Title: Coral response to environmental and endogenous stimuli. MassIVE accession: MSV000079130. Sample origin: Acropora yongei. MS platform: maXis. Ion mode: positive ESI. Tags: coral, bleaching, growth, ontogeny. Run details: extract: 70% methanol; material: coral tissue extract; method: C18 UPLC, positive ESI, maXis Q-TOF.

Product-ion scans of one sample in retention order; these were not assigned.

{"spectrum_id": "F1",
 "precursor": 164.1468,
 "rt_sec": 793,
 "m_z": [135.105,134.098,148.112,136.106,149.119,120.082,147.101,137.107,106.063,107.071,115.058,121.092,101.984,94.049,97.947,122.942,159.030,136.042],
 "rel": [100.0,89.3,59.9,23.5,17.7,15.1,15.1,14.3,14.1,13.3,12.5,12.0,10.5,10.2,9.7,6.9,6.1,4.6]}

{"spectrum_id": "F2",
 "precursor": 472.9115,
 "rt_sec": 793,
 "m_z": [310.929,292.832,213.159,151.149,200.953,393.839,266.896,272.916,369.132,373.050,471.339,414.867,278.902,284.870,194.933,413.275,288.837,346.884,288.945,170.925,422.801,292.903,134.997,226.950,315.835,424.779,336.123,158.965,206.208,408.744,371.426],
 "rel": [100.0,94.8,83.1,79.2,77.9,71.4,70.1,64.9,63.6,61.0,61.0,58.4,57.1,57.1,55.9,54.5,53.2,53.2,52.0,49.3,46.8,45.5,42.8,42.8,40.3,39.0,37.7,35.1,24.7,22.1,20.8]}

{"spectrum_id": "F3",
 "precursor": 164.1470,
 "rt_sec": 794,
 "m_z": [135.103,134.097,136.108,147.099,140.047,164.146,98.968,148.114,150.116,121.085,108.080,130.067,131.079,152.113,120.086,147.081,149.123,137.044,122.090,105.068,118.964,136.130],
 "rel": [100.0,37.7,28.5,19.8,17.1,15.4,15.2,14.9,14.1,13.3,12.2,11.9,11.7,11.1,10.8,10.0,9.8,8.9,8.1,7.6,7.0,7.0]}

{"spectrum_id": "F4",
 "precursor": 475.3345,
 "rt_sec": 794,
 "m_z": [200.957,267.121,108.086,246.944,392.927,227.157,209.079,292.906,304.911,336.857,220.929,106.947,135.002,158.965,294.909,392.801,389.016,214.982,415.204,162.916,280.920,448.827,194.936,197.078,272.906,290.890,326.866,336.890,302.902,296.943,387.843,388.906,295.108,371.802,389.856,311.851],
 "rel": [100.0,67.6,58.8,56.9,56.9,55.9,54.9,53.9,53.9,53.9,52.0,50.0,49.0,49.0,48.0,48.0,47.1,46.1,46.1,44.1,43.1,43.1,42.2,41.2,40.2,39.2,39.2,39.2,38.2,37.2,37.2,36.3,34.3,33.3,32.3,31.4]}

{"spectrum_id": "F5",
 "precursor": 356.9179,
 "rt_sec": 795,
 "m_z": [220.935,338.880,104.111,194.933,216.066,336.886,225.899,223.896,158.972,225.047,272.873,166.918,253.910,272.952,140.963,221.941,355.296,188.914,288.925,291.902,296.305,218.948,270.904,309.175,311.233,355.198],
 "rel": [100.0,17.2,16.4,16.4,15.5,15.5,14.4,14.1,13.0,13.0,12.4,11.9,11.9,11.6,10.4,10.4,10.2,9.6,9.6,9.6,9.6,9.0,8.5,8.2,7.9,5.1]}

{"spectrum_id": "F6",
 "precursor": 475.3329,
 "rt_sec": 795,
 "m_z": [272.945,183.060,316.888,440.843,188.914,218.115,158.965,220.931,366.864,200.955,224.919,310.871,319.823,226.950,310.896,292.893,279.930,318.930,378.873,300.907,308.896,424.849,472.856,342.837,428.887,320.902,346.973,296.898,242.917,420.875,473.299,302.912,457.235,232.886],
 "rel": [100.0,69.8,52.8,51.9,50.0,50.0,49.1,49.1,48.1,47.2,47.2,45.3,45.3,44.4,44.4,43.4,41.5,41.5,41.5,40.6,39.6,39.6,39.6,37.7,37.7,35.8,35.8,34.9,32.1,32.1,32.1,30.2,28.3,27.4]}
